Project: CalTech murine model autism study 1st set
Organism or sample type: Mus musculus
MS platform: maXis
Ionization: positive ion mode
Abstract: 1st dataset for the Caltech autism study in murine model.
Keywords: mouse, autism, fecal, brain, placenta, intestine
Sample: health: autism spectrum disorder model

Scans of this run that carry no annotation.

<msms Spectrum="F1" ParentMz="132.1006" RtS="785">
<peak_mz>88.0055 100.0099 101.0068 111.0210 115.9592 120.0241 121.9646 132.1015</peak_mz>
<height>22 20 18 100 10 23 9 93</height>
</msms>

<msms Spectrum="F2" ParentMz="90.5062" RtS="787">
<peak_mz>78.9990 87.0067 88.0030</peak_mz>
<height>47 21 100</height>
</msms>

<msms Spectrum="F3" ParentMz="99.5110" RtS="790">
<peak_mz>74.9345 79.0005 88.0026 88.9949 92.9461 97.0077 98.0025</peak_mz>
<height>9 31 25 5 8 100 9</height>
</msms>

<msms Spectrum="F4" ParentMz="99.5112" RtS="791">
<peak_mz>79.9927 88.0021 88.0222 89.0007 97.0093 97.9936</peak_mz>
<height>6 100 14 13 16 22</height>
</msms>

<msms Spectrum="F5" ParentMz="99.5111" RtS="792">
<peak_mz>78.9960 79.9910 83.9935 88.0031 89.9954 92.1250 92.9503 93.0021 97.0084 97.0263 98.0055</peak_mz>
<height>45 22 25 100 35 13 23 57 96 27 56</height>
</msms>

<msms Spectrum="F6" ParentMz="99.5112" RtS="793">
<peak_mz>78.9986 79.9947 82.0007 88.0023 89.0004 91.0040 93.0001 93.9978 97.0088 98.0056</peak_mz>
<height>36 5 7 59 16 10 6 5 100 23</height>
</msms>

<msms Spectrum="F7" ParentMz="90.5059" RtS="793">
<peak_mz>78.9978 83.9985 86.5035 88.0033</peak_mz>
<height>10 7 6 100</height>
</msms>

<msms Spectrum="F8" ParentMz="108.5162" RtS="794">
<peak_mz>83.9890 87.0024 91.1100 98.0123 106.0125</peak_mz>
<height>8 7 9 100 5</height>
</msms>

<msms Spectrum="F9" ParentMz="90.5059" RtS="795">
<peak_mz>78.9971 83.9958 87.0037 88.0031</peak_mz>
<height>25 5 7 100</height>
</msms>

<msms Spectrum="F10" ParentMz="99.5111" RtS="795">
<peak_mz>78.9970 79.9966 83.9951 88.0032 89.0015 97.0084 98.0063</peak_mz>
<height>16 13 11 100 14 85 35</height>
</msms>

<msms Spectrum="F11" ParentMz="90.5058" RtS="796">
<peak_mz>78.9994 83.9960 87.0038 88.0036 89.0018</peak_mz>
<height>15 7 5 100 7</height>
</msms>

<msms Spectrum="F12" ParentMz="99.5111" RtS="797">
<peak_mz>78.9983 83.9959 88.0027 89.0012 92.9466 93.0010 96.0109 97.0090 98.0050</peak_mz>
<height>33 5 84 28 5 7 4 100 27</height>
</msms>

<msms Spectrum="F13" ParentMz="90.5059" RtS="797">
<peak_mz>78.9977 83.9958 87.0037 88.0031 89.0008</peak_mz>
<height>22 5 11 100 7</height>
</msms>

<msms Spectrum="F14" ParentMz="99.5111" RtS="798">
<peak_mz>77.9962 78.9979 79.9990 87.0031 88.0029 88.0230 89.0009 93.0002 96.0074 97.0085 98.0067</peak_mz>
<height>6 33 4 28 100 6 12 5 10 91 31</height>
</msms>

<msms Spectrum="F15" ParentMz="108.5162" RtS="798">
<peak_mz>75.9863 76.9999 77.9977 80.9412 86.0052 86.0217 87.0027 89.0054 96.0079 98.0144</peak_mz>
<height>38 33 50 29 94 36 100 33 36 63</height>
</msms>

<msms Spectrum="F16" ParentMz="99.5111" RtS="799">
<peak_mz>74.9354 74.9718 77.9984 78.9983 79.0204 79.9972 82.9956 83.9938 84.9950 87.0014 88.0031 89.0018 89.9998 96.0093 97.0082 98.0082</peak_mz>
<height>15 5 9 29 7 18 5 10 15 29 74 8 5 18 100 29</height>
</msms>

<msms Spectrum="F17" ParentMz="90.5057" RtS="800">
<peak_mz>77.9979 78.9980 79.0168 83.9963 87.0026 88.0033 89.0011</peak_mz>
<height>21 27 8 7 100 77 9</height>
</msms>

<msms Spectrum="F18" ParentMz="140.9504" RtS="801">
<peak_mz>88.9304 90.0221 95.9731 97.9672 97.9908 98.9743 99.9764 108.9596 112.9657 113.9622 114.9071 114.9751 115.9862 116.0183 116.9687 116.9844 117.9786 118.9429 118.9677 120.9548 125.9667 126.9723 128.9386 128.9625 129.9758 130.9881 134.9920 140.9497</peak_mz>
<height>7 9 21 15 7 45 14 14 8 34 9 8 13 12 29 12 10 16 51 7 8 36 9 8 10 8 8 100</height>
</msms>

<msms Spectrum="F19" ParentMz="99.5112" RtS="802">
<peak_mz>77.9976 78.9980 79.9977 83.9944 87.0034 88.0035 89.0013 92.9480 96.0079 97.0085 98.0047</peak_mz>
<height>41 12 9 7 100 64 18 8 29 72 17</height>
</msms>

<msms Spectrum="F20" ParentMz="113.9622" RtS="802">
<peak_mz>80.9950 89.9389 90.0005 90.9457 91.9969 93.9545 99.0047 100.9431 101.1231 101.9540 102.0081 102.9515 108.0086 110.0072 110.0681 110.1003 113.9626</peak_mz>
<height>14 4 12 15 7 4 17 19 2 2 13 5 4 2 2 2 100</height>
</msms>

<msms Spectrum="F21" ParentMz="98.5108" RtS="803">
<peak_mz>77.9972 78.9980 84.9894 86.0040 87.0034 88.0032 89.0015 92.9991 94.0108 96.0083 97.0092</peak_mz>
<height>9 9 5 5 100 54 14 6 4 14 55</height>
</msms>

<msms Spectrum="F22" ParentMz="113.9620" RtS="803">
<peak_mz>80.9937 83.0613 84.9295 84.9596 85.9921 86.9924 89.9989 90.9453 90.9994 93.9539 97.9677 98.0074 98.9462 99.0037 100.0080 100.9433 102.0086 103.0121 108.0068 108.9551 111.0140 113.9617</peak_mz>
<height>6 3 2 2 3 3 17 17 3 5 3 4 3 18 4 16 5 4 4 4 9 100</height>
</msms>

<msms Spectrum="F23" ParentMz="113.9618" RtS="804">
<peak_mz>80.9926 81.9940 84.9390 86.9365 88.9846 90.0001 90.9450 91.9548 92.9476 93.0102 99.0023 99.0200 100.9420 102.0103 102.9493 104.0403 104.9388 110.0150 111.0140 112.0245 113.9618</peak_mz>
<height>4 3 3 3 3 14 22 2 2 4 10 4 15 6 4 3 2 3 9 4 100</height>
</msms>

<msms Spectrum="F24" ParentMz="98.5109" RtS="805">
<peak_mz>76.9997 77.9974 78.9983 80.0749 86.0061 87.0023 87.0889 88.0032 89.9616 90.9482 91.8784 93.0028 94.9462 95.0109 96.0083 97.0088</peak_mz>
<height>8 43 15 9 26 100 7 64 4 15 10 7 9 5 70 65</height>
</msms>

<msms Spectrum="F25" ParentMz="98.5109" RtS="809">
<peak_mz>77.9979 86.0062 87.0030 88.0023 90.9466 95.0101 96.0087 97.0064</peak_mz>
<height>26 13 100 11 5 9 37 7</height>
</msms>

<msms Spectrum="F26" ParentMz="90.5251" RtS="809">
<peak_mz>77.9978 82.9954 87.0031 88.0039</peak_mz>
<height>20 5 100 8</height>
</msms>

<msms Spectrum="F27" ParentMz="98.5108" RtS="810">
<peak_mz>77.9969 82.9966 86.0059 87.0027 88.0018 89.0027 95.0097 96.0076</peak_mz>
<height>19 5 4 100 16 7 5 38</height>
</msms>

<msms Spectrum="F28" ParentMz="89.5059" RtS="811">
<peak_mz>77.9981 82.9952 86.0050 87.0029</peak_mz>
<height>26 4 7 100</height>
</msms>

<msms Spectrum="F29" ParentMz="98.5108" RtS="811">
<peak_mz>77.9984 82.9953 86.0036 87.0029 88.0050 90.0060 90.9472 96.0077 97.0106</peak_mz>
<height>24 6 6 100 5 4 5 39 7</height>
</msms>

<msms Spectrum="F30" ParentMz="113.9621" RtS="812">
<peak_mz>85.9915 87.0047 90.9466 91.0005 91.9492 99.9439 100.0059 100.9424 102.0213 108.9563 111.0152 113.9619</peak_mz>
<height>1 1 24 1 2 1 1 11 2 2 1 100</height>
</msms>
